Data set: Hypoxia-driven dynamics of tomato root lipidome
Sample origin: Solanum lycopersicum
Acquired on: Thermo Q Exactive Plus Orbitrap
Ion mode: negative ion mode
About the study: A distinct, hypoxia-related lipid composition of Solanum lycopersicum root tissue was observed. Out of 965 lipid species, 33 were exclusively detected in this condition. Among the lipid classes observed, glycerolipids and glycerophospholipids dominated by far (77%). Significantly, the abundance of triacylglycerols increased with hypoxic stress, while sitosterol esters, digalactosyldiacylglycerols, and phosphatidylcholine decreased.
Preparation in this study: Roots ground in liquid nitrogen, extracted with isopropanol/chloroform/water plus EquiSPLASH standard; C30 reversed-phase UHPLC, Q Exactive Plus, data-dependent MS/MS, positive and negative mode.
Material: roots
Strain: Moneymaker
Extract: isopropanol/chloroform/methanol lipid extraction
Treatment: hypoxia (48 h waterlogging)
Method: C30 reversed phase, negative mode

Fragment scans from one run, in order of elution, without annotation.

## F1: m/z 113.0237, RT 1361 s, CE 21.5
68.9942:999

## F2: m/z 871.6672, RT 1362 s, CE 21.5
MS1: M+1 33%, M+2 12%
95.0270:893 221.2460:783 260.7232:999 329.9504:875 409.1397:841

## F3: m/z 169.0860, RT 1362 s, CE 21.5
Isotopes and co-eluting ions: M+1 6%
71.0488:101 123.0800:86 125.0593:81 125.0958:999 129.0949:62 169.0862:458

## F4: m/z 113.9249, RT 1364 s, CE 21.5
57.0330:48 68.9942:999 69.9976:773 97.9297:104 113.9248:884

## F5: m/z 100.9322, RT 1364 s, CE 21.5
99.9243:301 100.9246:361 100.9322:999 100.9442:166

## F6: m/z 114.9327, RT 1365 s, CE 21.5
68.9943:241 97.9299:105 99.9243:506 114.9327:999

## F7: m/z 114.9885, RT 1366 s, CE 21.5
68.9943:254 97.9299:127 99.9243:999

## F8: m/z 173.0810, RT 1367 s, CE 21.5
59.0123:76 78.0074:77 78.9407:71 111.0801:506 115.9189:77 116.9277:110 129.0902:79 129.8777:98 143.1122:73 173.0810:999

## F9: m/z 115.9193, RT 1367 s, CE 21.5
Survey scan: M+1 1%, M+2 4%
70.8954:10 70.8998:9 99.9243:114 115.9193:999

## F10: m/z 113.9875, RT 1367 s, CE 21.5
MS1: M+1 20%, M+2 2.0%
68.9943:999 69.9976:913 97.9299:141 113.9877:220

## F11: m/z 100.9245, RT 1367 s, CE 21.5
99.9243:347 100.9246:363 100.9322:999 100.9443:156

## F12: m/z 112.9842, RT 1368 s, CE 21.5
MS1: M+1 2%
68.9942:999 112.9842:101

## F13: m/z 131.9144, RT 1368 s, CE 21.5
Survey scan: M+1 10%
70.2181:120 99.9242:101 100.9322:47 115.9193:999

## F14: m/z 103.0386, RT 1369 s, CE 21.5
57.0330:999 59.0486:202 100.9243:129 103.0390:179

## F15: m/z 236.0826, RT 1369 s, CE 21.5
91.9301:303 103.9184:290 176.0239:572 178.0404:999 203.9411:431 204.9403:866 223.2193:218 236.0793:377

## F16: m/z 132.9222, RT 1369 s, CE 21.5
100.9320:63 115.9193:999 116.9196:40 132.9221:201

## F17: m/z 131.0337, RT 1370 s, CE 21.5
85.0643:157 87.0435:284 99.9245:533 113.9248:999 126.8660:79 131.0337:211

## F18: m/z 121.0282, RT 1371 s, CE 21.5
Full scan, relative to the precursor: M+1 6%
56.2771:19 70.2508:139 70.2551:45 78.7741:19 98.3043:21 121.0281:999

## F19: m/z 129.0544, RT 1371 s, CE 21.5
53.0191:487 62.0401:593 79.9205:586 85.0279:901 99.9244:999

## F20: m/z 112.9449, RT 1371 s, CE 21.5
68.9942:999

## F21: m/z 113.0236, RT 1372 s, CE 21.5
68.9942:999

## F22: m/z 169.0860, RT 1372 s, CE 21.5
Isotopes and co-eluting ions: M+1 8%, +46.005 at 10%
71.0486:91 79.8710:47 97.0639:53 125.0958:999 169.0858:279

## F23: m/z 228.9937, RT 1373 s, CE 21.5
112.9839:472 114.9883:96 182.9877:594 196.9153:999

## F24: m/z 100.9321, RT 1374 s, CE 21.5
54.0573:7 100.9321:999

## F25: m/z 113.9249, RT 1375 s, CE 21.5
68.9942:999 69.9976:795 97.9296:111 113.9248:927

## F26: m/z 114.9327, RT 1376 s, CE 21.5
68.9942:271 71.0487:25 97.9300:93 99.9243:548 101.9847:18 114.9327:999

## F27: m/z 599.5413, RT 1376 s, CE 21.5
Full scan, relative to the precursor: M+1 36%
67.0112:30 96.8964:29 258.8120:34 599.5407:999

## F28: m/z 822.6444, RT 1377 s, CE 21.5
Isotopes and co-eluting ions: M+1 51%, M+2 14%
68.9942:113 71.1848:51 71.1888:52 112.9842:999

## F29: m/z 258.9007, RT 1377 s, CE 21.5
70.8824:36 99.9241:42 200.8582:999

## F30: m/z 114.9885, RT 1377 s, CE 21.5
68.9942:480 97.9297:133 99.9243:999 114.9886:40

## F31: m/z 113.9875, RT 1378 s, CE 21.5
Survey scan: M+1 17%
68.9942:999 69.9976:963 97.9298:124 113.9877:166

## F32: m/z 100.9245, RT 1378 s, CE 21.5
99.9243:327 100.9246:354 100.9322:999 100.9444:169

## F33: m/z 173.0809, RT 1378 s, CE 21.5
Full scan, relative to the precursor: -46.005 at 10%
59.0121:118 99.9239:96 111.0801:501 129.0906:69 173.0809:999

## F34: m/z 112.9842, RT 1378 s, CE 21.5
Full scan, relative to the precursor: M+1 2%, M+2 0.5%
68.9942:999 112.9841:96

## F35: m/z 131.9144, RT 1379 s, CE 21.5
71.1850:66 71.1887:34 99.9241:113 100.9323:54 115.9193:999

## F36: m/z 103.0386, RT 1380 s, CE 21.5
57.0331:999 59.0486:289 82.0511:117 100.9238:110 103.0385:377

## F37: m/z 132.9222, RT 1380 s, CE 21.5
100.9321:61 115.9193:999 116.9197:45 132.9221:201

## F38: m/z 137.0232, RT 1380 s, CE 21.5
70.9949:173 73.9160:227 93.0332:999 93.0444:511 137.0231:946

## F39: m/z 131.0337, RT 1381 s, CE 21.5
85.0644:199 87.0435:812 99.9241:469 113.9247:999 131.0338:319

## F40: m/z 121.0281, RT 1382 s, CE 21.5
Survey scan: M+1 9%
53.9381:19 57.7667:18 71.1846:72 71.1887:42 85.3320:21 121.0281:999

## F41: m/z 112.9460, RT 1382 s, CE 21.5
68.9942:999

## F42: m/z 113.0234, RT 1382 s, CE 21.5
68.9942:999

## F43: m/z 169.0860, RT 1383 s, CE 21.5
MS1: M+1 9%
70.8736:325 71.0485:98 125.0958:999 141.6323:71 169.0864:408

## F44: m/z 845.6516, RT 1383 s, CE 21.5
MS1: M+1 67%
66.9741:716 216.8227:823 226.9494:771 246.1273:940 247.0485:854 330.3207:841 829.0653:999

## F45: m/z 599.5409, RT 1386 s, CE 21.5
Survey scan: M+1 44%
68.9855:950 71.8947:40 104.0942:49 134.1133:32 136.9540:36 173.1374:32 286.0422:38 553.3767:71 599.5406:999

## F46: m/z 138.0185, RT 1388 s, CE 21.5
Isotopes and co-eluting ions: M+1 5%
70.5131:418 90.5322:58 138.0183:999

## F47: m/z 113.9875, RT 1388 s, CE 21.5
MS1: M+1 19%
68.9942:999 69.9976:964 113.9873:156

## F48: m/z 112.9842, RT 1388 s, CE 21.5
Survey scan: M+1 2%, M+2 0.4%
68.9942:999 112.9842:102

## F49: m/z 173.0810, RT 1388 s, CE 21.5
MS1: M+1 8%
59.0122:75 111.0802:565 173.0809:999

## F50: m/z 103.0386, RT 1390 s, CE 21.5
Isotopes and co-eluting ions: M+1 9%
57.0332:999 59.0486:245 62.9152:129 103.0386:447

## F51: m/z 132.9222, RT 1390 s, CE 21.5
93.9259:36 100.9321:69 115.9194:999 116.9200:67 132.9223:218

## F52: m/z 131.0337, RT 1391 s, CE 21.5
54.9484:280 58.0774:274 87.0436:999 100.8815:280 113.9250:577 131.0339:477

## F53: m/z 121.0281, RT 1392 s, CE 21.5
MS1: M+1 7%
53.9228:22 70.2093:23 71.0757:138 84.4099:25 121.0281:999

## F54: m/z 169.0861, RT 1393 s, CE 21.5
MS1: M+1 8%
70.9165:264 70.9205:89 71.0485:79 125.0958:999 169.0859:301

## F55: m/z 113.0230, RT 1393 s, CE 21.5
68.9942:999

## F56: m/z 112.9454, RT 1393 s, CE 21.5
68.9942:999

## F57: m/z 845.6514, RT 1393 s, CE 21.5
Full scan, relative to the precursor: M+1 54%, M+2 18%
76.5332:278 83.3599:290 97.2666:999 147.9950:252 219.3053:557 219.3252:328 261.9788:246 311.4163:251

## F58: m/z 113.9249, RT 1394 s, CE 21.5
68.9942:999 69.9976:894 97.9301:33 113.9248:307

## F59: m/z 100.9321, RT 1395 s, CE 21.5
99.9243:282 100.9246:341 100.9322:999 100.9440:142

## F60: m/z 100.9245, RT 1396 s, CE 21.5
99.9243:300 100.9246:406 100.9322:999 100.9441:141
